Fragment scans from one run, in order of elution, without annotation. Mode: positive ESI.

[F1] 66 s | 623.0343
strong (>30%): 133.0880 172.0674 181.0884 188.0724 328.8693 355.0911 357.1769 388.7943 413.9622 432.1858 444.9875 487.1429 541.0560 568.2034

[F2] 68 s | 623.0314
strong (>30%): 477.9855 540.0046 623.0301
medium (5-30%): 112.0584 153.0539 238.1137 263.1287 269.0337 328.0478 370.9643 412.0269 494.7541 541.0095 620.6721

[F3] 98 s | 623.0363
strong (>30%): 176.0439 188.0660 206.9704 228.0863 267.0224 292.9004 356.0619 374.8878 477.9846 511.2817 512.8607 527.9482 540.0039 595.8696

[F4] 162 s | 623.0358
strong (>30%): 331.9658 478.0022 539.9965 558.0273 623.0301
medium (5-30%): 149.1004 318.9479 329.1358 382.1120 393.9694 394.8933 402.8896 492.9248 574.1082

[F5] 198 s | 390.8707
strong (>30%): 127.0850 129.1026 167.0925 171.0744 175.1137 181.0920 195.0830 211.1406 240.1738 251.1057 263.1461 308.1348 329.1887 353.2203

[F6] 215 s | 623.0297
strong (>30%): 136.0721 289.9446 623.0251
medium (5-30%): 129.1056 173.0891 205.0132 254.1169 271.1083 316.1391 404.1799 413.0769 433.1245 477.9664 574.5948

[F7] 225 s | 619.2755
strong (>30%): 112.0501 120.0887 129.0689 129.1028 141.8791 168.0628 183.1427 186.1201 218.1132 229.1204 299.1874 304.0973 393.9899 399.2118

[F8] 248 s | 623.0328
strong (>30%): 118.0906 132.0991 136.0535 166.0637 261.1686 284.1616 320.1245 415.9830 525.8721 528.9537 534.2477 550.7075 620.3851 623.0256

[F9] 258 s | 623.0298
strong (>30%): 120.0851 142.1182 143.1143 158.0947 168.0575 189.1179 199.0653 240.1396 258.1414 283.1538 326.2715 388.2065 540.0027 623.0287

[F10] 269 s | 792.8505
strong (>30%): 229.1521
medium (5-30%): 121.9956 161.0905 231.1725 245.0692 285.1743 503.6995 507.2930 559.2327 678.7887 699.2539 701.2688 731.3171 742.8724

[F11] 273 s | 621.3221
strong (>30%): 215.1606 274.1376 357.2106 371.1831
medium (5-30%): 217.0807 225.1146 234.1212 264.1358 297.2508 300.1575 302.1273 359.0125 372.1818 540.3160

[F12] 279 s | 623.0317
strong (>30%): 155.0846 217.0836 243.1556 268.9195 282.1362 295.0408 296.9150 305.2244 341.2628 371.1945 393.9697 513.1667 540.0062 549.8398

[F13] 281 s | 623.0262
strong (>30%): 129.1010 137.0872 162.0431 183.0758 217.0805 280.1774 283.1200 307.6706 311.1114 311.9816 316.1564 413.9860 457.9841 478.1282

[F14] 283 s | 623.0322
strong (>30%): 120.0763 364.2667 478.0494 540.0020 623.0370
medium (5-30%): 116.0685 183.1483 217.0745 229.1591 249.1214 398.1904 505.6728 540.0610 571.2341

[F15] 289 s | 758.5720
strong (>30%): 184.0715
medium (5-30%): 128.0814 159.0903 185.0851 200.1353 203.1189 215.1752 221.1326 271.1343 282.1376 311.1783 534.2584 541.2915 663.8725

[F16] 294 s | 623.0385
strong (>30%): 130.1006 174.1289 177.1084 197.1318 217.1510 247.1178 263.1029 361.0986 374.2491 397.2753 502.7008 538.9424 564.8153 619.9244

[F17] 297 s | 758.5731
strong (>30%): 184.0704
medium (5-30%): 117.0518 120.0887 187.0977 207.1107 219.1360 302.1515 341.2301 361.2350 371.1906 414.2578 432.2852 723.8379 758.5636

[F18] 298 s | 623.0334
strong (>30%): 120.0756 121.0819 147.1193 200.0764 215.1375 237.1118 278.2214 414.2051 447.0029 458.9255 487.1650 507.9118 552.0054 623.0308

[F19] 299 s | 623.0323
strong (>30%): 202.0805 211.1410 263.0997 349.9587 352.8730 367.2138 393.9776 402.2198 415.9586 422.2054 422.2422 437.9410 559.0285 575.2476

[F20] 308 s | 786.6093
strong (>30%): 184.0714
medium (5-30%): 166.0919 175.1062 185.0777 232.0908 243.0813 269.1479 333.1734 360.1399 399.1917 422.8104 456.2208 522.0679 571.2878

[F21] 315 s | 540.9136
strong (>30%): 352.9447 354.9436 379.0315 381.0265 540.9102
medium (5-30%): 153.0004 210.0659 274.0174 353.9511 355.9412 363.0685 382.0318 459.9429 538.9096

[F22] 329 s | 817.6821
strong (>30%): 184.0711
medium (5-30%): 103.1203 104.1052 112.0521 185.0767 201.1209 227.1295 278.2245 300.2885 423.1701 437.1832 441.0334 627.4161 813.3864

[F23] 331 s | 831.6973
strong (>30%): 184.0705
medium (5-30%): 133.0950 136.0699 199.0880 244.1893 245.1160 264.2654 293.2173 294.1133 306.1773 344.1265 620.3016 632.6349 649.7308

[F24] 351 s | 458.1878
strong (>30%): 319.1943 337.2040
medium (5-30%): 107.0508 107.0816 112.0881 119.0840 136.9271 251.1725 320.1968 323.2236 338.2121 339.2249 355.2146 403.1624

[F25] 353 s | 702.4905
strong (>30%): 184.0717 288.2873
medium (5-30%): 115.0858 142.9371 185.0821 286.2716 289.2931 304.2254 324.3429 339.2502 341.3074 365.1639 466.3144 581.9046

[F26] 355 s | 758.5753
strong (>30%): 184.0723
medium (5-30%): 124.9936 135.0770 137.0596 225.1450 248.1319 303.2313 347.3027 361.2082 437.2019 439.1242 474.0047 493.0851 607.8927

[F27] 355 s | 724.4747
strong (>30%): 437.1927 438.1983
medium (5-30%): 138.0506 184.0683 185.1752 218.0784 310.2685 310.3416 337.0974 347.1331 417.2095 583.8637 655.9590 722.9678

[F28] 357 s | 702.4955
strong (>30%): 184.0697 288.2845
medium (5-30%): 184.1240 185.0747 208.1219 222.8864 261.1752 283.2176 289.2928 296.8606 414.1526 437.1906 490.0433 614.9656

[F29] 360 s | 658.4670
strong (>30%): 244.2621
medium (5-30%): 123.0365 126.0491 136.0758 140.1369 164.9181 184.0728 226.0943 245.2610 302.1311 319.2006 351.2172 364.1805 447.1585

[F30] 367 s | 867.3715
strong (>30%): 453.1636
medium (5-30%): 104.1033 144.0659 165.9844 249.1472 452.2892 454.1722 454.3097 455.1732 456.1608 606.9612
weak (<5%): 438.1962 451.4483 455.3158

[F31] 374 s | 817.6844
strong (>30%): 184.0704
medium (5-30%): 124.9998 147.0611 185.0782 332.1539 340.2971 360.2259 391.0428 407.1811 437.1991 496.1295 499.2650 527.2304 796.3416

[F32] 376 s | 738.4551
strong (>30%): 437.1922 439.1961
medium (5-30%): 184.0753 313.2577 321.2330 322.2689 324.2503 325.2158 327.3349 355.2145 438.1967 439.2607 490.2144 612.9797

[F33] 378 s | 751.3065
strong (>30%): 337.1005 437.1924 438.1972
medium (5-30%): 184.0702 322.1655 335.2018 338.1048 338.3028 339.1785 439.1900 440.2025
weak (<5%): 357.9320 358.2142 437.8699

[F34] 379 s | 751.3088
strong (>30%): 337.1041 437.1921
medium (5-30%): 184.0704 185.0880 245.0688 251.1875 337.2312 338.1031 338.1629 438.1924 438.3528 439.1983 440.2570 475.7970

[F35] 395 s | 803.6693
strong (>30%): 184.0717
medium (5-30%): 175.1432 185.0707 186.0800 199.8010 204.0950 315.1823 371.1563 382.1983 408.3797 418.2490 424.1690 615.5575 803.6627

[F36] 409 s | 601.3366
strong (>30%): 341.3048 342.2997
medium (5-30%): 133.0884 155.0084 163.0606 164.0822 204.0812 267.1435 301.1376 308.1779 317.0716 325.1988 335.0593 337.1670

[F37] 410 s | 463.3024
strong (>30%): 463.3080
medium (5-30%): 124.0862 145.1369 155.0948 191.0614 192.0905 201.1663 203.2383 253.1484 263.1969 264.2769 293.1833 294.2975 377.0971

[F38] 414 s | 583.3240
strong (>30%): 155.0097 242.2827 243.2866
medium (5-30%): 286.1797 286.3053 287.3232 315.1860 317.0567 322.1236 332.1913 342.3120 365.1346 425.3247 435.8228

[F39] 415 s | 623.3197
strong (>30%): 283.0149 284.0125 341.3012 365.1330 366.1285 443.2511 461.2616 623.3131
medium (5-30%): 265.0036 285.3463 322.2393 322.2913 367.1181 421.2224

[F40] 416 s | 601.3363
strong (>30%): 341.3022
medium (5-30%): 97.1000 155.0093 173.0177 258.2801 261.0394 263.2339 301.1362 307.2222 321.2398 322.2365 335.0766 342.3070 363.7369

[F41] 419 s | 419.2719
strong (>30%): 112.1216 118.0911 121.0643 162.9523 180.9600 184.0693 275.0340 304.7212 322.2230 328.2136 339.2112 351.1947 353.1915 373.2577

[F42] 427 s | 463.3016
strong (>30%): 463.3051
medium (5-30%): 108.0669 112.1131 130.1460 133.1086 158.0371 170.9900 184.0668 185.9952 186.0904 265.0638 309.1686 334.0011 337.1666

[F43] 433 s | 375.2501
strong (>30%): 191.0370 375.2482
medium (5-30%): 182.0880 184.0623 185.0967 203.9250 217.1019 224.0458 243.9692 258.1262 291.7795 299.2189 357.1703 373.2701

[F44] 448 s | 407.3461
strong (>30%): 184.0711 264.2654
medium (5-30%): 103.1238 110.1016 177.1640 219.1329 263.2513 327.2130 344.2329 350.1782 376.2863 378.2672 387.1496 405.1769

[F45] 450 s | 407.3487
strong (>30%): 184.0713 264.2684
medium (5-30%): 110.0996 124.9989 137.0711 263.2032 265.2700 266.2954 307.2180 331.2134 337.1953 349.1794 363.1607 405.1559

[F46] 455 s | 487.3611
strong (>30%): 487.3622
medium (5-30%): 99.0173 147.0205 184.0725 247.1337 252.1087 260.1321 284.2221 296.2786 300.1096 331.2214 430.2541 460.1956 485.3459

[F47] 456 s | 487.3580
strong (>30%): 487.3602
medium (5-30%): 119.0820 136.1183 149.0009 182.1169 184.0682 190.0429 199.0118 228.9966 240.1301 249.1750 252.1367 380.2335 457.3037

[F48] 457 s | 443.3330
strong (>30%): 443.3314
medium (5-30%): 104.1072 110.0326 124.0837 135.1159 180.0277 184.0733 198.9613 226.1656 264.2713 294.0956 319.1646 349.2336 367.3613

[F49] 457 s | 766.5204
strong (>30%): 184.0719
medium (5-30%): 185.0743 186.0726 187.0729 277.2072 361.9980 377.3124 383.1814 391.3655 466.3305 605.5682 607.4957 627.5331 763.5894

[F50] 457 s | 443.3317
strong (>30%): 443.3345
medium (5-30%): 113.0539 129.1388 142.0472 241.0369 244.1736 254.9338 264.2712 267.2662 283.0803 296.2854 337.2061 339.2169 344.2184

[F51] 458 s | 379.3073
strong (>30%): 379.3092
medium (5-30%): 124.9978 135.0722 149.0278 182.0798 183.0815 184.0690 189.1262 221.0855 232.0704 264.2676 268.2942 319.2502 345.2888

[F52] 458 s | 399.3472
strong (>30%): 125.0001 184.0708 261.1848 264.2663 319.1894 319.2161 337.2025 355.2093
medium (5-30%): 116.1052 127.1271 185.0801 258.2917 321.1981 339.2022

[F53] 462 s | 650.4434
strong (>30%): 184.0723 509.4534
medium (5-30%): 135.0723 185.0694 200.1356 204.0837 270.3183 287.1287 300.2648 325.2242 350.2589 365.3007 477.2169 617.2159

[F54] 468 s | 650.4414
strong (>30%): 184.0705
medium (5-30%): 105.0302 170.1308 214.1472 225.2371 239.2379 274.0919 322.2783 363.2932 383.7503 393.1299 509.4551 510.4614 511.4043

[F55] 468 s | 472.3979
strong (>30%): 129.0896 130.0936 226.2501
medium (5-30%): 155.1120 158.0547 163.1155 181.1633 215.1273 242.2483 252.1445 264.2647 307.1037 363.2212 425.3424

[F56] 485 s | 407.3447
strong (>30%): 184.0713 264.2659 407.3415
medium (5-30%): 110.1080 128.1221 168.1402 237.0538 265.2720 287.2634 304.1422 305.0963 347.1756 385.2670 405.2624

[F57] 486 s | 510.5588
strong (>30%): 510.5610
medium (5-30%): 173.0682 209.1182 254.2811 255.2432 258.2745 281.1204 282.3146 286.3112 287.3138 318.1962 358.3766 417.0746 508.5749

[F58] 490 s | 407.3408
strong (>30%): 407.3409
medium (5-30%): 184.0721 221.1801 264.2647
weak (<5%): 125.0023 136.9333 161.1437 186.0821 238.0372 251.1815 263.2515 266.2921 331.2176 334.3466

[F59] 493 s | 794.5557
strong (>30%): 184.0715
medium (5-30%): 227.1417 320.2545 341.2916 351.2545 510.2892 535.4368 536.4409 617.5076 633.1411 636.5460 651.5319 651.5794 735.4672

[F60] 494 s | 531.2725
strong (>30%): 119.0846 133.0651
medium (5-30%): 107.0868 120.0856 151.0782 173.1310 185.0990 187.0651 235.1415 263.1230 279.1207 301.2989 311.3083 483.7791

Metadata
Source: Homo sapiens
Instrument: maXis
Clinical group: cystic fibrosis
Material: cystic fibrosis sputum
Dose: pH 8.5
Treatment: culture in medium at set pH
Title: WinCF pH Experiment Dec 2015
Keywords: Cystic Fibrosis
